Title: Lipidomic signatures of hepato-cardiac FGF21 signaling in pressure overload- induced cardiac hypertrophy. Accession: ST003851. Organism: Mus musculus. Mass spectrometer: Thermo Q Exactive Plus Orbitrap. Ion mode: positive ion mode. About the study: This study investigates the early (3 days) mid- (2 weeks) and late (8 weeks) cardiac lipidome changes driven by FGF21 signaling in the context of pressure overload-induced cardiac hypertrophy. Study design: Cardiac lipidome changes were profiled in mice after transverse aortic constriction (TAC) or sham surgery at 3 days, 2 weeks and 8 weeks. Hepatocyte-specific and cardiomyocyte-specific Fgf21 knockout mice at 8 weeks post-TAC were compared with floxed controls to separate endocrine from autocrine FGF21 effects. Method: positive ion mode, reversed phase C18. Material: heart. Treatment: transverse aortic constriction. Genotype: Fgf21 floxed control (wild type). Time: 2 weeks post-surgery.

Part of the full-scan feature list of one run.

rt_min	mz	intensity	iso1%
7.51	760.5292	3.0e5	-
7.51	468.6629	2.6e5	73
7.51	1403.9730	1.7e5	102
7.51	283.1743	1.5e5	-
7.51	757.5947	1.2e5	-
7.51	830.5474	1.2e5	-
7.51	616.4627	1.2e5	-
7.51	170.1729	1.0e5	-
7.51	240.2428	9.9e4	-
7.51	168.1572	9.4e4	-
7.51	208.1328	7.9e4	-
7.51	360.2369	7.5e4	-
7.51	170.1172	7.3e4	-
7.51	198.2716	7.1e4	-
7.54	851.6444	3.4e5	-
7.54	868.6418	1.9e5	-
7.54	552.4615	1.4e5	-
7.54	528.4100	1.3e5	-
7.54	807.6339	1.1e5	-
7.54	194.8492	6.9e4	-
7.56	889.5791	1.5e6	53
7.56	744.5544	1.5e6	44
7.56	625.5186	9.9e5	47
7.56	853.6406	5.4e5	49
7.56	777.5627	3.2e5	-
7.56	653.5502	2.5e5	52
7.56	930.6066	1.5e5	66
7.56	362.2163	7.6e4	-
7.56	172.1885	7.6e4	-
7.56	165.1464	7.3e4	-
7.56	513.8421	7.1e4	-
7.58	906.5826	5.4e5	39
7.58	756.5898	3.0e5	-
7.58	867.6590	2.5e5	52
7.58	889.5570	2.1e5	-
7.58	270.3147	1.1e5	-
7.58	210.1960	7.8e4	-
7.61	1482.0491	1.6e6	89
7.61	835.5854	7.6e5	-
7.61	852.5643	2.8e5	-
7.61	686.5117	2.1e5	-
7.61	799.5942	1.9e5	-
7.61	346.3095	1.5e5	-
7.61	170.0961	1.2e5	-
7.61	242.2836	1.1e5	-
7.64	866.6357	3.4e5	-
7.64	1474.0821	2.9e5	80
7.64	738.5044	1.8e5	-
7.64	514.5339	1.7e5	-
7.67	575.5023	1.2e6	41
7.67	1432.0344	1.2e6	76
7.67	747.6029	9.0e5	-
7.67	850.5386	2.3e5	-
7.67	817.6419	2.2e5	-
7.67	804.6273	2.0e5	-
7.67	520.0483	1.7e5	-
7.67	175.1226	1.2e5	-
7.70	762.5405	3.5e5	67
7.70	1482.0888	2.8e5	-
7.70	656.5235	2.6e5	-
7.70	660.4890	1.5e5	-
7.70	575.4729	1.3e5	60
7.70	844.6407	1.3e5	-
7.72	835.6305	1.9e6	54
7.72	385.2728	8.0e5	18
7.72	788.5967	7.4e5	-
7.72	364.2602	7.2e5	-
7.72	1494.0880	5.4e5	104
7.72	730.5163	4.1e5	44
7.72	187.2557	3.1e5	-
7.72	747.8511	2.5e5	-
7.72	863.6631	2.5e5	-
7.72	867.6381	2.1e5	-
7.72	440.3574	2.0e5	-
7.72	187.2533	1.6e5	-
7.72	228.1953	1.5e5	-
7.72	729.5907	1.5e5	-
7.72	1463.0843	1.5e5	-
7.72	185.9830	1.3e5	-
7.72	191.5563	1.2e5	-
7.72	189.3646	1.0e5	-
7.72	191.6793	9.0e4	-
7.75	508.2815	1.6e6	35
7.75	849.6462	1.5e6	50
7.75	770.5083	1.2e6	53
7.75	770.5693	3.8e5	50
7.75	910.6289	2.8e5	-
7.75	191.5584	1.5e5	-
7.75	266.2835	1.2e5	-
7.75	189.3663	1.2e5	-
7.75	192.5195	8.6e4	-
7.77	641.5502	8.1e5	31
7.77	717.5911	2.4e5	-
7.77	616.4630	1.5e5	-
7.77	235.1687	8.5e4	-
7.77	165.1464	7.3e4	-
7.80	224.1276	1.3e6	-
7.80	918.6040	4.7e5	58
7.80	824.6268	2.7e5	-
7.80	438.3781	1.7e5	-
